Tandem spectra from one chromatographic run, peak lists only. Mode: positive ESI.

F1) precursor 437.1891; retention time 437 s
129.0788,14; 157.1185,17; 159.1180,15; 221.0572,17; 233.1490,16; 250.1057,17; 255.3196,15; 266.0719,15
282.0422,17; 325.0696,100; 326.0700,24; 327.0766,26; 333.2532,14; 337.0753,16; 363.1256,44; 381.1349,50
382.1375,34; 435.2162,15

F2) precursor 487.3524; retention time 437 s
105.0724,23; 123.0792,18; 189.1254,21; 194.9306,18; 205.0450,18; 216.9164,18; 278.0257,18; 351.2003,17
359.1480,17; 367.1951,100; 368.2023,29; 369.2087,18; 385.2034,21; 401.1567,17; 405.1969,24; 409.2734,21
425.2127,17; 447.2869,19

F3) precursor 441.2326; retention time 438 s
90.9756,49; 107.9642,55; 130.9986,42; 159.1175,53; 161.0946,51; 161.1297,46; 168.9376,40; 168.9816,46
206.9386,47; 239.0507,44; 255.1795,54; 295.2141,44; 309.1696,74; 315.0802,58; 319.1879,44; 337.2029,51
367.1792,64; 410.2651,100

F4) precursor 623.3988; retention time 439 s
173.1362,14; 221.1199,26; 295.1713,18; 325.1774,13; 422.2585,13; 422.7664,13; 425.2633,27; 435.1821,15
530.2166,14; 531.3561,13; 544.2073,25; 557.2167,16; 605.2351,17; 605.3928,23; 606.4130,14; 607.4083,13
621.2391,81; 623.4071,100

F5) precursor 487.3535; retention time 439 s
107.9663,6; 139.1252,7; 189.0650,7; 209.0444,8; 215.0588,7; 215.1406,6; 220.9327,8; 289.1215,6
311.1395,6; 351.1961,7; 356.2643,6; 365.1810,6; 367.1443,7; 367.1942,100; 368.2040,39; 369.2058,17
386.2066,9; 484.7527,6

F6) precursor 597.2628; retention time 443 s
133.0991,10; 285.2489,8; 315.0582,9; 349.2064,8; 382.3472,10; 468.1445,8; 494.2729,10; 501.2202,8
503.2509,13; 504.2480,19; 520.3219,16; 521.2546,11; 521.3802,8; 535.2360,8; 553.2786,100; 554.2819,30
555.2856,9; 579.2672,15

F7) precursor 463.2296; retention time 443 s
98.9739,13; 107.9701,16; 129.0942,19; 134.0960,16; 194.9355,15; 206.1344,20; 262.9160,14; 272.1689,13
303.2277,15; 317.1101,13; 321.1992,18; 343.1933,100; 344.1992,17; 361.2079,19; 362.2105,23; 415.2849,13
416.2467,17; 448.3772,16

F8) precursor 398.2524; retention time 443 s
131.0007,24; 151.1487,25; 161.1309,27; 173.1275,24; 181.1021,29; 187.0585,24; 209.1208,61; 240.0882,23
261.1168,27; 287.1238,100; 289.1512,22; 291.1310,24; 329.1628,24; 329.2014,54; 343.1913,24; 352.3711,25
379.3098,22; 387.1919,23

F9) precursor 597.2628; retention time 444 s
207.1214,12; 258.1953,10; 264.1906,10; 289.1445,10; 324.8907,10; 427.3068,14; 461.8445,12; 487.7446,10
519.3045,17; 522.2395,15; 527.3047,13; 552.2533,10; 553.2811,100; 554.2841,67; 556.2828,11; 565.2439,13
593.3821,11; 597.2666,67

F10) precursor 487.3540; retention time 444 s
178.1626,8; 184.0737,8; 216.9244,10; 233.1451,8; 236.0593,8; 247.1675,8; 317.2168,8; 361.2657,7
367.1822,10; 373.2221,7; 419.2039,9; 431.3232,10; 441.1915,8; 449.2796,7; 454.2415,14; 484.3879,9
485.2931,18; 487.3580,100

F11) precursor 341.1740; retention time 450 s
105.0706,53; 109.1016,52; 111.9832,71; 119.0176,52; 153.0290,48; 180.0941,51; 183.0284,90; 189.0413,63
193.0475,80; 205.0537,84; 206.0583,57; 211.0672,52; 213.0437,51; 223.0673,100; 242.0784,51; 285.1118,47
303.2317,47; 312.7245,48

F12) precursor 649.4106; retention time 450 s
158.9621,5; 323.1914,11; 336.2862,4; 337.2711,22; 338.2774,5; 347.1956,100; 348.1996,15

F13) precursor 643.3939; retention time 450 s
172.1026,10; 187.1405,10; 291.2606,10; 323.1924,17; 331.2184,19; 337.2703,10; 341.1755,100; 342.1831,17
342.2244,11; 343.1786,11; 343.2155,10; 347.1936,29; 370.7124,11; 383.1653,11; 557.3781,11; 608.3844,12
640.4101,13; 641.3975,14

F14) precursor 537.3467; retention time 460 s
161.0916,15; 163.1518,15; 166.0139,16; 209.1570,15; 229.0817,22; 229.1540,16; 231.1290,30; 262.9254,23
295.2406,17; 420.8311,16; 457.3770,16; 458.3181,16; 477.3331,100; 478.3363,22; 479.3469,14; 480.3507,17
488.2368,15; 535.3134,15

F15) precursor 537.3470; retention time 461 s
128.9539,3; 158.9617,3; 171.1091,3; 194.9385,3; 200.9534,3; 231.1346,8; 262.9183,3; 268.8170,3
270.1630,4; 317.1421,4; 354.8596,3; 381.2969,3; 477.3369,14; 478.3379,6; 479.3307,6; 485.4394,4
510.2607,3; 537.3535,100

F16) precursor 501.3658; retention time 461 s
158.9631,14; 226.9430,12; 226.9929,9; 299.1954,12; 302.2164,8; 322.2449,10; 330.1454,10; 353.1334,9
356.1956,9; 368.1868,11; 396.8378,10; 430.2943,10; 431.2816,8; 432.3072,9; 440.3263,10; 461.3054,8
463.3037,8; 501.3724,100

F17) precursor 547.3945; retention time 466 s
105.0743,9; 147.0037,7; 158.9647,6; 187.1488,6; 192.1037,6; 281.1535,6; 311.1877,15; 329.2141,7
337.1552,7; 349.2138,6; 361.2741,8; 460.3497,6; 504.2379,6; 505.2439,7; 515.1832,7; 545.2972,11
545.4010,100; 545.4916,8

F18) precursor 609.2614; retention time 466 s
202.0777,25; 305.2664,23; 368.2493,23; 477.2195,20; 504.2294,21; 531.2367,21; 532.2406,32; 533.3354,31
549.2411,25; 550.2540,44; 559.2309,44; 560.2367,24; 563.2734,27; 579.2787,23; 591.2589,100; 592.2665,53
593.2646,33; 607.3107,31

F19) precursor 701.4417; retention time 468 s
226.9530,9; 312.2042,5; 321.2002,4; 349.2819,5; 370.8508,5; 373.2125,100; 374.2165,35; 375.2127,12
376.2591,5; 385.2609,5; 389.2675,5; 397.3469,5; 550.8434,5; 631.4257,5

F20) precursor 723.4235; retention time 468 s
159.1129,16; 304.9118,15; 327.2132,19; 329.2505,27; 337.2432,14; 338.3552,19; 341.1763,18; 363.2214,14
363.3010,17; 373.2108,100; 383.2596,18; 427.0818,16; 467.3109,14; 471.8824,18; 518.4049,16; 587.4551,15
596.8650,24; 720.5162,17

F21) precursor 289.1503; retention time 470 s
95.0849,8; 105.0661,13; 133.0632,27; 161.0596,100; 162.0634,18; 168.0901,13; 179.0726,12; 179.8804,5
211.1568,16; 213.1657,13; 225.1561,15; 227.0894,13; 231.9800,12; 267.1039,16; 287.2461,13

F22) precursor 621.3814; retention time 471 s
265.1074,23; 269.1963,23; 349.2113,100; 350.2125,32; 468.2994,20; 492.2077,27; 503.2495,26; 521.2692,20
530.3408,23; 531.3463,43; 534.2245,22; 535.3596,32; 538.2586,69; 563.3539,21; 564.3530,28; 565.2429,60
619.3892,27; 619.4426,24

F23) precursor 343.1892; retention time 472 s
93.0869,15; 97.9687,15; 105.0015,20; 105.0761,26; 111.0650,15; 119.0838,20; 129.9862,14; 131.0872,14
153.0189,14; 159.1200,14; 161.0968,21; 166.0255,22; 171.0306,36; 175.1103,14; 211.0629,20; 224.0701,18
245.0819,18; 343.1920,100

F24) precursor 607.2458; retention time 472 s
109.1010,43; 121.1024,55; 123.1141,36; 149.1312,38; 221.1452,40; 303.2268,30; 305.2472,53; 501.2232,53
528.2079,43; 529.2241,65; 530.2220,31; 545.2256,49; 546.2261,33; 547.2303,52; 548.2413,100; 549.2551,36
604.4445,35; 605.2420,98

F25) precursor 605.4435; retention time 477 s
125.1344,12; 262.9269,17; 279.2316,11; 301.1736,13; 314.1203,11; 319.1953,10; 323.2151,10; 325.2106,100
326.2142,24; 481.2409,10; 485.2309,10; 522.3344,15; 528.2221,10; 531.2254,11; 536.1867,10; 559.2463,11
591.2757,18; 603.4248,11

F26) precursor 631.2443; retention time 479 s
226.9471,39; 349.2040,23; 375.2224,24; 471.2875,22; 511.2404,36; 515.3033,23; 537.2257,100; 537.2760,22
538.2393,33; 544.2644,20; 555.2296,25; 556.2332,27; 581.2057,56; 582.2332,36; 587.2575,23; 614.2343,20
628.4324,22; 631.2474,62

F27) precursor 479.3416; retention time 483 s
129.9837,8; 161.0942,10; 163.0095,8; 173.0830,9; 204.9958,7; 281.1562,7; 325.2209,13; 327.2274,100
328.2342,14; 329.2169,9; 345.2383,8; 390.7087,9; 403.0670,8; 408.2740,9; 417.2909,9; 437.2208,9
467.2535,8; 479.3486,48

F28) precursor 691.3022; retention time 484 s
182.0915,6; 193.0504,6; 216.9212,6; 226.9522,10; 277.1391,6; 296.2878,6; 570.1254,6; 600.1367,7
614.1939,7; 616.1510,6; 621.3793,8; 623.2559,19; 642.1156,7; 660.1518,7; 674.1594,17; 675.1653,11
676.1530,13; 691.3099,100

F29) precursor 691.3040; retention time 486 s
157.0975,37; 191.1110,41; 200.9521,72; 216.9269,37; 226.9511,59; 242.9330,41; 336.9223,65; 372.2798,38
373.1577,41; 485.1667,52; 598.1395,68; 615.0663,39; 623.2653,100; 625.2550,50; 642.1315,46; 674.1584,50
675.1620,50; 675.1741,50

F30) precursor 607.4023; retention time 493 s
129.0674,40; 147.1172,35; 158.9648,69; 200.9503,100; 202.0239,34; 249.1780,49; 300.0658,42; 336.9180,70
346.8832,43; 385.2531,40; 399.2693,38; 419.2500,44; 463.3055,35; 474.3066,34; 515.3525,58; 516.3472,37
517.3633,37; 531.3632,35

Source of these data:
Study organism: Scleractinia
Acquired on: maXis
Preparation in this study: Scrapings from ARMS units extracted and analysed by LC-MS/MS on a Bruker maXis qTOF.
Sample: material: ARMS unit scrapings; method: maXis qTOF LC-MS; setting: coral reef with pH gradient, Papua New Guinea
Project: Papua New Guinea pH gradient ARMS
Repository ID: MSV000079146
